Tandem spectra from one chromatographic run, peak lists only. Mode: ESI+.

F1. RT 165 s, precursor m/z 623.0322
269.9362 16
289.9433 20
290.9269 16
331.9539 27
351.9593 20
393.9703 45
413.9767 27
415.9720 21
455.9864 33
475.9931 35
477.9888 44
540.0060 88
558.0158 30
623.0317 100

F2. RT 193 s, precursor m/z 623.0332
125.9918 11
269.9367 13
289.9437 18
331.9541 23
351.9589 17
393.9699 40
413.9759 28
415.9731 22
455.9870 30
475.9930 34
477.9883 48
540.0057 80
558.0160 29
623.0305 100

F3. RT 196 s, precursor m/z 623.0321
269.9361 11
289.9426 17
331.9538 25
351.9607 16
393.9712 44
413.9774 25
415.9722 20
455.9875 29
457.9856 11
475.9942 32
477.9900 42
540.0063 74
558.0161 31
623.0318 100

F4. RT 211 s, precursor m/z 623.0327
125.9910 13
289.9427 17
290.9270 13
331.9535 26
351.9595 21
393.9701 48
413.9776 23
415.9743 21
455.9871 26
475.9934 34
477.9887 43
540.0063 91
558.0167 32
623.0320 100

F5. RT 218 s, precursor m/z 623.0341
289.9440 18
291.9380 11
331.9529 26
351.9600 16
353.9556 13
393.9711 44
413.9767 21
415.9716 24
455.9883 25
475.9943 27
477.9895 45
540.0056 77
558.0175 24
623.0312 100

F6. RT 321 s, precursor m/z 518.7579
86.0963 16
88.0392 15
112.0859 7
116.0716 6
129.1014 5
143.0440 7
183.0394 8
190.1243 8
239.1499 16
263.1374 6
307.1683 7
509.7518 10
510.2471 12
518.7574 100

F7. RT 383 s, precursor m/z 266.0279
84.0811 4
86.0981 4
105.0699 10
107.0493 5
143.0727 100
144.0770 14
206.0827 15
207.0887 5
219.0903 6
221.9908 69
222.9944 7
223.9892 42
247.0865 5
266.0293 22

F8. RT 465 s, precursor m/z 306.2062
79.0539 4
86.0965 3
105.0697 100
106.0733 6
192.1013 55
193.1050 7
231.0925 7
259.0860 19
287.0805 51
288.0846 12
306.2062 19

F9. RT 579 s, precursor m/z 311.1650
86.0964 5
105.0701 17
188.1307 6
311.1651 100

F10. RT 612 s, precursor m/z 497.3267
86.0970 5
105.0700 11
190.1586 4
218.1551 4
255.1442 13
262.1519 4
329.2072 8
338.2122 100
338.7136 41
339.2147 10
357.1833 6
375.1967 7
376.2620 8
497.3270 39

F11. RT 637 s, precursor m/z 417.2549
79.0546 3
103.0543 3
105.0699 84
106.0726 7
136.0620 14
137.0453 2
192.1370 2
301.2275 29
302.2303 6
313.1912 8
372.2627 7
399.2650 8
400.2676 3
417.2533 100

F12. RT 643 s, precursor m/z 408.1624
105.0695 5
136.0213 3
143.0851 6
164.0161 100
165.0193 9
197.0805 12
227.1417 3
245.1533 10
356.1632 3
390.1509 3
406.3069 2

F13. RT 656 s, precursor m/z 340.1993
105.0701 37
188.1064 34
239.1549 17
340.1986 100

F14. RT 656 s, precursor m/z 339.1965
105.0699 16
136.0985 3
188.1068 7
191.1553 3
238.1335 3
239.1545 7
339.1962 100

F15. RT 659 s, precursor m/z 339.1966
105.0704 5
239.1559 3
283.2170 2
339.1959 100

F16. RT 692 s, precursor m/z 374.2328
79.0543 4
91.0543 4
103.0559 5
105.0698 100
106.0732 9
122.0599 3
234.1478 3
356.2226 4
374.2322 52

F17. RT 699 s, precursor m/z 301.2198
69.0701 5
81.0700 7
83.0858 11
93.0701 5
95.0855 6
97.1008 9
105.0703 17
121.0650 7
273.2254 5
299.2102 7
301.2194 100

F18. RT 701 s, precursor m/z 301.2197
69.0697 4
81.0698 4
83.0854 6
93.0695 3
95.0852 7
97.1022 4
105.0702 11
109.1007 3
121.0638 3
273.2245 5
301.2196 100

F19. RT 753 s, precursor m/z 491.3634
104.1069 5
105.0698 8
152.0558 11
489.3468 28
491.3618 100

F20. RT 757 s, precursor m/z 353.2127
105.0696 4
351.2252 8
353.2119 100

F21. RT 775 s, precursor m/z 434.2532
105.0706 5
151.0753 6
154.0640 4
169.0861 7
182.0580 6
197.0807 100
198.0843 12

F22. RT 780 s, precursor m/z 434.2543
105.0700 3
151.0758 4
154.0620 6
169.0862 5
182.0571 4
197.0809 100
198.0842 11
329.1414 4

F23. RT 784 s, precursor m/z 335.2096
161.0712 2
236.1183 4
238.0979 3
252.1128 100
253.1200 13
266.1286 5
308.1750 3
323.1990 15

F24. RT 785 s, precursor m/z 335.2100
236.1183 3
238.0974 3
252.1131 100
253.1210 13
266.1291 4
308.1758 2
323.1990 14
335.2080 2

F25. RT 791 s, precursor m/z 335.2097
161.0716 2
236.1185 3
238.0980 3
252.1133 100
253.1213 14
266.1297 4
308.1757 2
323.1999 12
335.2099 4

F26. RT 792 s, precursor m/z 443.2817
105.0699 100
106.0734 10
441.2533 9
443.2798 41

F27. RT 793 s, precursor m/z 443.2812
103.0540 4
105.0700 100
106.0734 7
443.2801 40

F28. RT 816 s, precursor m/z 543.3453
105.0690 5
136.0622 18
222.1270 7
408.2893 100
409.2906 25

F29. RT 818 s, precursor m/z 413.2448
79.0542 5
105.0700 100
106.0729 6
411.2137 22
413.2431 65

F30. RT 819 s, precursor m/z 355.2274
105.0699 4
134.0595 2
252.1127 6
253.1164 14
254.1214 3
338.2189 3
353.2415 17
355.2276 100

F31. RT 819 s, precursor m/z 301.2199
69.0703 5
83.0855 7
95.0856 8
97.1012 6
105.0699 18
181.1223 6
301.2195 100

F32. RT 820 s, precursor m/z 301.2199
79.0547 6
81.0696 4
83.0858 9
95.0861 8
97.1016 5
105.0700 15
139.0764 6
273.2240 6
301.2198 100

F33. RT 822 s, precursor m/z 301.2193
69.0703 7
79.0550 5
81.0708 6
83.0860 12
93.0701 7
95.0848 10
97.1014 7
105.0695 21
139.0748 8
299.2774 6
301.2198 100

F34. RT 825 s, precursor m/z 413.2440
79.0547 5
103.0545 4
105.0700 100
106.0734 10
413.2426 60

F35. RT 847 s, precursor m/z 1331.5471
155.0698 5
1331.5474 100

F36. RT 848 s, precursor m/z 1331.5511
155.0704 4
1331.5486 100

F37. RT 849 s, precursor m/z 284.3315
95.0857 7
103.0536 5
105.0700 55
284.3308 100

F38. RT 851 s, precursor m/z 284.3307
105.0701 26
284.3312 100

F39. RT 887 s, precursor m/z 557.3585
105.0704 4
136.0617 19
222.1273 7
252.1743 6
422.3050 100
423.3073 25
424.3133 3
557.3593 12

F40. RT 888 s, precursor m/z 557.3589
105.0699 3
136.0615 16
222.1275 8
252.1749 8
266.1895 3
422.3050 100
423.3082 27
424.3116 3
557.3578 13

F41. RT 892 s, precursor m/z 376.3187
105.0701 5
121.0645 15
374.2662 37
376.3177 100

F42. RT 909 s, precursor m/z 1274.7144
1274.0464 48
1274.3800 94
1274.7151 100
1275.0481 82

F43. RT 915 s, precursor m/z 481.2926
86.0973 5
105.0698 6
140.0695 6
479.2900 10
481.2926 100

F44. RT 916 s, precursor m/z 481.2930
105.0696 5
140.0689 7
185.9992 7
479.2888 13
481.2919 100

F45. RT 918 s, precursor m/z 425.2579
105.0699 100
106.0731 8
276.1726 5
304.1697 5
425.2586 39

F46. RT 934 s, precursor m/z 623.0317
269.9366 12
289.9431 17
331.9540 24
351.9600 15
393.9713 40
413.9767 26
415.9735 23
455.9871 29
475.9929 32
477.9888 43
540.0063 75
541.0087 11
558.0159 28
623.0319 100

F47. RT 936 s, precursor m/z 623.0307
269.9363 12
289.9430 16
331.9532 23
351.9600 17
393.9701 39
413.9771 24
415.9724 23
455.9872 28
475.9928 34
477.9894 46
540.0059 79
541.0090 10
558.0167 29
623.0310 100

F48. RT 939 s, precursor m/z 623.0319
269.9368 11
289.9419 11
290.9269 10
331.9534 25
351.9598 16
393.9706 42
413.9769 22
415.9720 20
455.9872 28
475.9932 31
477.9886 37
540.0056 76
558.0156 29
623.0312 100

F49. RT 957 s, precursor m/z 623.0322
269.9359 15
289.9436 20
331.9551 23
351.9589 16
393.9706 40
410.3029 15
413.9761 28
415.9732 23
455.9859 34
475.9934 31
477.9868 43
540.0057 82
558.0171 35
623.0312 100

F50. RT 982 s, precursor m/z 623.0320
269.9364 11
289.9435 15
290.9281 10
331.9532 26
351.9599 16
393.9705 38
413.9762 24
415.9724 20
455.9881 26
475.9935 31
477.9895 40
540.0054 81
558.0164 31
623.0313 100

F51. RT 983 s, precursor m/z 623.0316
269.9364 14
289.9429 19
331.9535 25
351.9600 19
353.9552 12
393.9700 47
413.9758 28
415.9722 26
455.9870 32
475.9939 38
477.9892 49
540.0054 88
558.0161 33
623.0316 100

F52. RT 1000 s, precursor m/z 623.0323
269.9364 15
289.9431 17
331.9543 27
351.9600 19
393.9695 44
413.9768 26
415.9733 23
455.9873 27
457.9847 12
475.9942 38
477.9890 46
540.0063 85
558.0164 29
623.0320 100

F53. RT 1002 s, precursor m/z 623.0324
269.9365 13
289.9428 23
290.9263 13
331.9537 33
351.9601 24
393.9701 55
413.9762 28
415.9729 26
455.9875 31
475.9942 32
477.9893 52
540.0057 84
558.0169 30
623.0309 100

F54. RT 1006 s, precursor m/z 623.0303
125.9916 13
289.9442 14
331.9539 26
351.9598 17
393.9702 37
413.9771 20
415.9725 22
455.9874 27
475.9943 32
477.9901 38
540.0053 81
541.0078 11
558.0154 30
623.0320 100

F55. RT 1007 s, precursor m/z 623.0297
125.9917 15
289.9431 20
311.9479 13
331.9539 28
351.9609 18
393.9728 36
413.9773 28
415.9728 22
455.9866 28
475.9931 37
477.9893 47
540.0062 78
558.0168 28
623.0319 100

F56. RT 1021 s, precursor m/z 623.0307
125.9905 13
289.9435 17
290.9286 14
331.9543 27
351.9612 16
393.9718 37
413.9762 28
415.9705 20
455.9865 23
475.9935 36
477.9900 38
540.0065 84
558.0161 31
623.0310 100

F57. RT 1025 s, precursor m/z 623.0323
125.9907 11
269.9366 12
289.9438 18
331.9525 27
351.9593 21
393.9699 49
413.9762 26
415.9726 19
455.9875 27
475.9941 34
477.9890 40
540.0061 78
558.0156 30
623.0320 100

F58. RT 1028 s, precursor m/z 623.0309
269.9378 14
289.9430 18
291.9381 11
331.9528 28
351.9597 21
393.9701 45
413.9766 27
415.9725 20
455.9879 31
475.9939 33
477.9886 41
540.0062 82
558.0160 29
623.0311 100

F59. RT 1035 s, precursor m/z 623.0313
125.9910 10
269.9377 16
289.9427 15
331.9530 28
351.9632 19
393.9706 42
413.9765 23
415.9745 18
455.9856 29
475.9934 30
477.9888 45
540.0059 83
558.0173 31
623.0303 100

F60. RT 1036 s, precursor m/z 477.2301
93.0700 5
143.0726 53
221.9911 81
222.9944 11
223.9890 100
224.9937 7
239.0176 14
241.0142 20
475.2293 11
477.2303 21

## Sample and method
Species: Pseudoalteromonas
Mass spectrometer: impact II
Material: bacterial culture from coral isolate
Extract: fresh (wet) material
